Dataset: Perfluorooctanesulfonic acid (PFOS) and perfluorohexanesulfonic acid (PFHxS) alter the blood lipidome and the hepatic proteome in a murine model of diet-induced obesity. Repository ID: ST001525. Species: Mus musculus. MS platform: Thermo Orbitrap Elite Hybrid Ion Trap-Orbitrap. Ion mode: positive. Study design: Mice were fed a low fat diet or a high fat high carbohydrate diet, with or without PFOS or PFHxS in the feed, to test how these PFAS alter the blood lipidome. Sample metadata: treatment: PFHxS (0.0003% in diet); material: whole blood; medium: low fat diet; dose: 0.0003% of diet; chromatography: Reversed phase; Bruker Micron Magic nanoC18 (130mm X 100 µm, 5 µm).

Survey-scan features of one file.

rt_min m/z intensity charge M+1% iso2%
2.18 621.136 6.3e5 2 116 -
2.18 465.083 5.8e5 2 61 -
2.18 575.096 5.6e5 - - -
2.18 391.064 4.8e5 - - -
2.18 529.138 4.2e5 - - -
2.18 511.607 3.8e5 - - -
2.18 436.590 3.1e5 2 78 -
2.18 535.134 2.8e5 - - -
2.18 604.353 2.8e5 - - -
2.18 649.145 1.9e5 - - -
2.18 392.062 1.8e5 - - -
2.18 474.098 1.7e5 - - -
2.23 427.059 2.5e5 - - -
2.23 507.354 1.6e5 - - -
2.35 395.062 6.9e5 1 16 11
2.35 359.063 1.5e5 - - -
2.35 400.200 9.5e4 - - -
2.41 478.329 3.1e5 - - -
2.47 575.105 3.9e4 1 42 -
2.47 427.068 2.0e4 - - -
2.53 414.215 2.2e5 1 16 -
2.81 353.013 6.6e4 1 8 -
2.81 393.297 2.5e4 1 17 -
2.81 392.024 2.3e4 1 13 -
2.81 376.974 2.0e4 1 7 -
2.86 467.102 3.8e4 1 28 -
2.98 850.251 3.3e4 1 69 53
3.06 1072.307 4.7e4 1 96 91
3.06 1054.296 1.7e4 1 102 86
3.13 536.165 5.4e4 1 32 21
3.13 610.184 2.5e4 1 44 27
3.19 462.147 2.1e4 1 26 18
3.34 1037.270 4.4e4 1 101 90
4.56 355.070 2.1e5 1 28 18
4.56 429.089 1.6e5 1 34 20
4.56 467.102 3.4e4 1 24 -
4.56 376.260 2.3e4 - - -
4.56 365.106 2.2e4 - - -
13.06 462.147 2.3e4 1 26 22
20.85 565.283 2.4e4 1 25 5
20.85 560.328 2.2e4 1 25 6
20.85 543.301 2.0e4 1 28 5
21.51 604.354 3.4e4 1 26 6
21.51 587.327 2.9e4 1 28 5
21.51 609.309 2.8e4 1 24 5
21.63 564.359 2.0e4 1 23 4
22.07 648.380 5.0e4 1 29 6
22.07 631.353 2.7e4 1 30 5
22.07 653.335 2.4e4 1 29 7
22.22 608.385 2.4e4 1 27 5
22.26 445.120 1.2e5 1 27 20
22.28 519.139 5.5e4 1 36 22
22.58 692.406 2.7e4 1 32 8
24.53 545.317 1.7e4 2 54 -
24.85 567.330 2.5e4 2 51 -
25.10 589.343 3.0e4 2 53 -
25.10 597.856 1.9e4 2 62 -
25.33 611.356 2.7e4 2 55 -
25.33 619.869 1.6e4 2 58 -
25.58 633.369 2.1e4 2 59 -
27.89 413.077 1.8e4 1 26 2
30.08 523.114 2.0e4 1 29 5
32.73 537.165 1.8e4 - - -
32.81 536.165 5.2e4 - - -
32.81 503.108 4.7e4 1 33 -
32.84 610.184 3.0e4 1 41 28
33.22 393.297 6.6e4 1 19 2
33.22 414.269 1.9e4 1 11 -
33.28 467.102 6.2e4 - - -
33.63 360.028 2.3e4 - - -
33.78 361.025 1.8e4 - - -
33.84 359.028 1.2e5 - - -
33.84 415.051 7.2e4 1 17 12
34.07 441.152 2.6e4 1 18 -
34.21 389.112 1.8e4 1 19 17
34.23 400.984 8.5e4 1 23 14
34.23 393.286 5.4e4 - - -
34.23 413.073 5.4e4 - - -
34.23 463.130 2.3e4 1 26 16
34.23 435.235 2.0e4 1 19 -
34.27 437.193 1.7e4 - - -
34.49 487.092 4.2e4 1 26 15
34.53 411.094 9.1e5 1 36 18
34.57 425.157 6.6e4 - - -
34.71 504.118 1.8e4 1 22 -
34.78 427.185 3.1e5 1 18 2
34.78 405.203 1.2e5 1 16 1
34.84 561.109 2.1e4 - - -
34.92 485.112 6.3e5 1 44 24
34.92 559.130 1.3e5 1 31 16
34.92 358.066 3.1e4 - - -
35.02 416.036 5.5e4 - - -
35.12 415.051 6.4e4 1 17 11
35.26 355.070 1.4e6 1 35 20
35.26 430.089 8.5e4 - - -
35.31 417.033 3.4e4 - - -
35.31 533.096 2.0e4 1 32 -
35.41 427.192 1.0e5 1 16 -
35.41 425.157 1.0e5 1 18 -
35.49 409.163 2.6e5 1 21 -
35.49 387.180 2.4e4 1 18 -
35.95 398.241 2.8e6 1 24 3
35.99 376.259 7.9e6 1 24 3
35.99 773.492 1.4e5 1 43 9
35.99 393.286 1.2e5 1 17 2
35.99 751.510 7.7e4 1 41 9
35.99 768.536 3.6e4 1 40 11
35.99 414.215 1.7e4 1 21 -
35.99 395.233 1.6e4 2 44 -
36.11 419.240 3.6e4 1 19 -
36.26 395.063 1.9e4 1 7 13
36.26 381.280 1.8e4 - - -
36.34 411.094 8.1e5 1 35 18
36.34 487.110 2.3e5 - - -
36.41 423.142 4.0e4 1 15 -
36.49 513.230 1.0e5 1 17 -
36.56 409.176 1.6e6 1 21 2
36.56 387.194 1.1e6 1 21 2
36.56 461.212 2.3e4 1 20 -
36.66 453.173 9.3e4 - - -
36.72 486.113 3.8e5 - - -
36.72 437.194 2.4e5 1 23 -
36.72 415.211 4.4e4 1 18 -
36.72 390.276 4.2e4 1 17 -
36.72 488.110 3.7e4 - - -
36.72 507.363 2.1e4 - - -
36.84 413.074 2.0e5 1 21 13
36.89 373.256 2.2e4 1 14 -
37.02 539.209 4.6e5 1 26 3
37.02 534.254 5.0e4 - - -
37.02 517.227 3.1e4 - - -
37.10 489.070 3.9e4 1 23 -
37.17 599.266 4.4e4 - - -
37.17 359.239 4.4e4 1 13 -
37.17 427.118 2.1e4 1 22 -
37.35 357.068 6.4e5 - - -
37.39 760.584 2.8e5 1 45 -
37.39 506.360 1.0e5 - - -
37.39 782.567 4.6e4 1 41 6
37.39 407.147 1.7e4 1 18 -
37.61 625.245 8.7e4 1 24 5
37.75 357.278 2.9e4 1 24 -
37.75 415.282 1.8e4 1 25 -
37.81 524.371 1.4e5 1 22 -
37.81 352.340 3.1e4 1 14 -
37.81 685.302 1.6e4 1 33 -
37.87 786.599 6.2e4 1 43 -
37.87 762.590 2.5e4 1 19 -
37.92 418.995 1.8e4 1 27 19
38.28 413.074 3.9e4 - - -
38.45 487.093 2.1e5 1 31 17
38.45 490.055 4.2e4 - - -
38.60 633.149 2.9e4 1 43 -
38.71 489.055 1.3e5 - - -
38.71 402.964 3.1e4 - - -
38.71 491.052 2.4e4 1 26 10
39.15 577.133 2.7e4 1 29 7
39.44 414.091 2.0e4 - - -
39.70 559.131 6.4e5 1 50 32
40.13 562.110 3.0e4 - - -
40.13 563.107 1.8e4 - - -
40.42 561.110 9.0e4 - - -
41.07 563.073 5.7e4 1 39 -
41.07 633.149 3.1e4 1 54 33
41.13 429.089 6.6e6 1 43 29
41.13 445.120 1.4e6 1 40 21
41.13 485.113 1.2e6 1 39 18
41.13 373.098 6.0e5 1 11 4
41.13 359.028 2.8e5 - - -
41.13 889.232 1.1e5 1 78 65
41.13 519.138 8.1e4 1 36 21
41.13 433.083 7.4e4 1 16 3
41.13 963.250 5.4e4 1 94 73
41.13 815.213 5.4e4 1 70 51
41.13 360.026 4.2e4 - - -
41.13 361.024 3.5e4 1 16 6
41.13 447.100 2.9e4 1 33 15
41.13 635.128 2.9e4 1 48 32
41.13 418.996 2.6e4 1 26 15
41.13 505.086 2.6e4 1 30 25
41.13 741.194 2.5e4 1 61 46
41.13 577.125 2.5e4 1 45 28
41.13 595.136 1.8e4 1 41 30
41.34 352.340 2.0e5 1 11 1
41.36 490.055 7.6e4 - - -
41.36 469.081 3.3e4 1 27 18
41.70 637.304 2.5e4 1 37 7
41.70 525.179 1.7e4 1 24 -
41.97 469.313 4.9e4 1 22 -
42.18 425.288 2.1e4 1 18 -
42.46 355.070 1.9e7 1 35 24
42.46 373.099 6.1e5 1 13 4
42.46 359.063 1.7e5 1 5 2
42.46 593.156 5.6e4 1 51 27
42.46 628.193 2.9e4 1 42 -
42.59 559.131 3.9e5 1 33 18
42.59 519.138 8.1e4 1 37 22
43.18 469.081 6.3e4 1 24 17
43.18 709.147 3.8e4 1 58 37
43.18 447.100 2.2e4 1 27 -
